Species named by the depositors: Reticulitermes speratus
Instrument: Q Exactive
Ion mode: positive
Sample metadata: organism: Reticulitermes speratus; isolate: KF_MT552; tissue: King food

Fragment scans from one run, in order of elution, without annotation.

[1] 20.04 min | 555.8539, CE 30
51.9651 (65), 54.8920 (60), 60.9550 (74), 78.9257 (78), 86.0509 (64), 114.0688 (75), 131.0065 (79), 262.9929 (84), 358.8763 (73), 527.7271 (100)

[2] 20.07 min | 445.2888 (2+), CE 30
80.0551 (8), 87.0445 (18), 89.0605 (100), 91.5949 (21), 95.0863 (7), 102.0679 (8), 109.1022 (7), 111.1174 (8), 115.8120 (7), 124.0810 (9), 133.0863 (94), 155.1002 (13), 177.1120 (35), 203.1282 (10), 359.0255 (8), 509.3238 (7), 606.7776 (7), 811.1349 (8)

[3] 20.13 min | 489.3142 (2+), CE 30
73.0292 (10), 80.0551 (9), 87.0447 (17), 89.0606 (100), 90.0637 (8), 91.5902 (12), 91.5957 (13), 97.0652 (7), 99.0449 (13), 124.0807 (10), 131.0704 (7), 133.0864 (85), 155.0990 (9), 177.1123 (26), 221.1387 (7), 428.2715 (7), 813.8159 (8), 939.9545 (7)

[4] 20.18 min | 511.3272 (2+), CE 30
73.0290 (14), 78.1554 (10), 80.0556 (12), 89.0604 (100), 91.5896 (19), 91.5957 (38), 97.0653 (10), 102.0679 (16), 108.0549 (10), 131.0708 (13), 133.0860 (73), 152.5560 (11), 177.1131 (19), 178.0859 (11), 204.6294 (11), 317.1237 (14), 323.2162 (11)

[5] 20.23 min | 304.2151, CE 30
69.0707 (25), 71.0499 (2), 111.1174 (100), 112.1207 (8), 199.1696 (7)

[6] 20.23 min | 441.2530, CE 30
52.9883 (9), 78.9309 (13), 321.2103 (68), 322.2129 (19), 339.2207 (100), 340.2242 (20), 341.1792 (13)

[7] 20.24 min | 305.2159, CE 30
69.0707 (28), 70.0741 (3), 71.0499 (2), 111.1175 (100), 112.1207 (19), 199.1697 (7), 200.1732 (2)

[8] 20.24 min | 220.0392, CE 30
59.0500 (46), 81.0707 (38), 87.0445 (57), 87.0985 (41), 89.0605 (41), 91.9785 (39), 97.0079 (44), 115.0759 (60), 119.0973 (40), 125.0029 (69), 135.9457 (67), 136.9535 (98), 153.9563 (83), 155.9346 (73), 161.1330 (43), 177.9571 (82), 184.0165 (45), 205.1590 (100)

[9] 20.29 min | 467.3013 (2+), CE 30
73.0291 (7), 80.0553 (12), 87.0448 (13), 89.0605 (100), 91.5929 (6), 97.0652 (5), 102.0679 (14), 124.0813 (4), 131.0704 (6), 133.0863 (75), 134.0893 (4), 149.3573 (4), 155.0993 (6), 177.1118 (25), 199.1243 (4), 221.1385 (8), 231.8198 (4), 694.1548 (4)

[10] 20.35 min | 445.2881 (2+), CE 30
73.0291 (14), 80.0551 (10), 87.0445 (14), 89.0606 (100), 91.5912 (12), 95.0861 (7), 97.0656 (8), 102.0684 (17), 107.0713 (7), 111.0442 (7), 123.0804 (7), 124.0814 (15), 133.0863 (86), 155.0993 (9), 177.1124 (24), 199.1264 (7), 203.1285 (10), 359.0292 (10)

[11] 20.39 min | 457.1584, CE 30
85.0290 (9), 109.1015 (13), 111.0448 (12), 113.0603 (11), 132.9065 (11), 150.0330 (10), 312.1688 (9), 443.2145 (10), 457.1566 (100)

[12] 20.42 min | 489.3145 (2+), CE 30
73.0290 (18), 80.0554 (13), 87.0447 (15), 89.0605 (100), 91.5933 (27), 97.0649 (7), 102.0682 (16), 111.0808 (7), 113.0610 (8), 133.0865 (77), 140.7100 (7), 155.0991 (11), 177.1126 (26), 199.1251 (9), 221.1387 (9), 313.2727 (7), 417.2190 (11), 746.4567 (7)

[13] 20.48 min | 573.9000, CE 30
54.3990 (16), 60.4857 (18), 91.5928 (100), 117.8385 (20), 249.7009 (21), 416.4558 (21), 426.8008 (22)

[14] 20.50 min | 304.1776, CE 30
69.0707 (26), 71.0499 (2), 111.1174 (100), 112.1207 (8), 199.1697 (7)

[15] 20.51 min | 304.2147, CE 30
69.0707 (25), 71.0499 (2), 111.1174 (100), 112.1206 (9), 199.1696 (8)

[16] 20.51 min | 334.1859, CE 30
69.0711 (45), 97.0653 (100), 101.0605 (71), 109.0655 (55), 111.1175 (64), 113.0603 (65), 123.0808 (55), 125.0965 (54), 149.0237 (88), 169.0857 (62), 232.9255 (85), 250.9362 (97), 252.9229 (47), 253.8649 (59), 271.8761 (48), 282.2956 (47), 292.9784 (46), 299.0637 (53)

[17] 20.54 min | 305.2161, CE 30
69.0708 (28), 70.0741 (3), 71.0498 (2), 111.1174 (100), 112.1207 (20), 199.1695 (6), 200.1727 (3)

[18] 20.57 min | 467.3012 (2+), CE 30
73.0292 (7), 73.0654 (6), 80.0551 (9), 87.0446 (13), 89.0606 (100), 90.0638 (5), 91.5939 (9), 102.0681 (15), 111.0808 (6), 124.0811 (11), 131.0708 (5), 133.0863 (86), 149.1181 (5), 155.0991 (6), 177.1123 (32), 199.1259 (6), 221.1397 (6), 701.0923 (5)

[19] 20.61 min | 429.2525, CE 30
109.1011 (56), 123.0807 (38), 184.9945 (44), 253.9129 (47), 262.0659 (36), 327.2206 (100), 345.2325 (57)

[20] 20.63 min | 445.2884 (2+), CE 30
80.0554 (10), 87.0450 (16), 89.0605 (100), 91.5918 (19), 102.0683 (7), 107.0712 (6), 109.1021 (6), 111.1177 (9), 123.0810 (6), 124.0812 (7), 133.0864 (81), 155.0994 (9), 167.0561 (6), 177.1122 (34), 199.1252 (6), 203.1293 (10), 283.1764 (8), 359.0281 (13)

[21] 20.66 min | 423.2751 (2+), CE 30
62.1509 (10), 64.6521 (10), 66.0794 (10), 78.9857 (10), 80.0553 (18), 81.0182 (10), 89.0605 (100), 91.5946 (36), 97.0651 (11), 127.1121 (12), 133.0863 (70), 149.0238 (14), 155.0996 (11), 177.1132 (21), 251.0472 (19), 420.3368 (15), 503.9760 (16), 780.9713 (13)

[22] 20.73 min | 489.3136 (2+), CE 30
73.0290 (12), 87.0450 (13), 89.0606 (100), 91.5936 (13), 102.0681 (16), 109.1013 (9), 124.0812 (10), 133.0864 (82), 177.1125 (37), 178.0205 (9), 309.2098 (14), 327.2213 (61), 327.2879 (12), 328.2255 (17), 345.2318 (46), 346.2327 (12), 383.2506 (12), 429.2552 (26)

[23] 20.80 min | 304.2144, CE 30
69.0707 (27), 71.0499 (2), 111.1174 (100), 112.1207 (8), 199.1697 (7)

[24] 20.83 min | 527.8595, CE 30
55.9537 (57), 109.1016 (100), 112.1459 (64), 312.3505 (75), 361.9451 (89), 422.8041 (98)

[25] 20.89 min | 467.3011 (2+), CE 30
73.0291 (10), 80.0553 (6), 87.0447 (13), 89.0606 (100), 90.0639 (5), 91.5908 (11), 102.0680 (17), 124.0810 (14), 133.0863 (82), 134.0894 (7), 155.0995 (15), 177.1130 (25), 191.5545 (4), 199.1265 (10), 221.1387 (7), 272.7620 (4), 430.3627 (4), 728.0823 (4)

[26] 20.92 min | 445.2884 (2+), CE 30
69.0705 (8), 73.0289 (10), 80.0552 (14), 81.0706 (5), 87.0448 (13), 89.0606 (100), 91.5954 (11), 102.0680 (11), 109.1024 (5), 111.1175 (8), 113.0601 (7), 124.0809 (8), 133.0862 (75), 155.0988 (6), 164.1050 (6), 177.1125 (21), 203.1289 (7), 359.0305 (10)

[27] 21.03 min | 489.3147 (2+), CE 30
69.0709 (7), 73.0291 (9), 87.0445 (19), 89.0606 (100), 90.0637 (7), 91.5922 (20), 97.0651 (12), 102.0681 (16), 113.0607 (10), 115.8365 (6), 121.1022 (7), 123.0806 (10), 133.0863 (79), 177.1128 (25), 289.4877 (6), 501.3251 (7), 502.5557 (8), 783.8770 (7)

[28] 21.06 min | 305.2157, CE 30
69.0707 (29), 70.0741 (3), 71.0500 (2), 111.1174 (100), 112.1207 (19), 199.1696 (7), 200.1729 (2)

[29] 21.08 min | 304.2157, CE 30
69.0707 (26), 71.0499 (2), 111.1174 (100), 112.1207 (8), 199.1696 (7)

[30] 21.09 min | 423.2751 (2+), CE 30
63.3676 (9), 66.9254 (10), 73.0290 (14), 80.1506 (9), 89.0605 (100), 91.5938 (28), 97.0653 (13), 102.0681 (18), 104.9491 (12), 133.0863 (77), 149.0241 (21), 169.4152 (11), 177.1121 (25), 216.1896 (12), 251.0472 (20), 791.2654 (13)
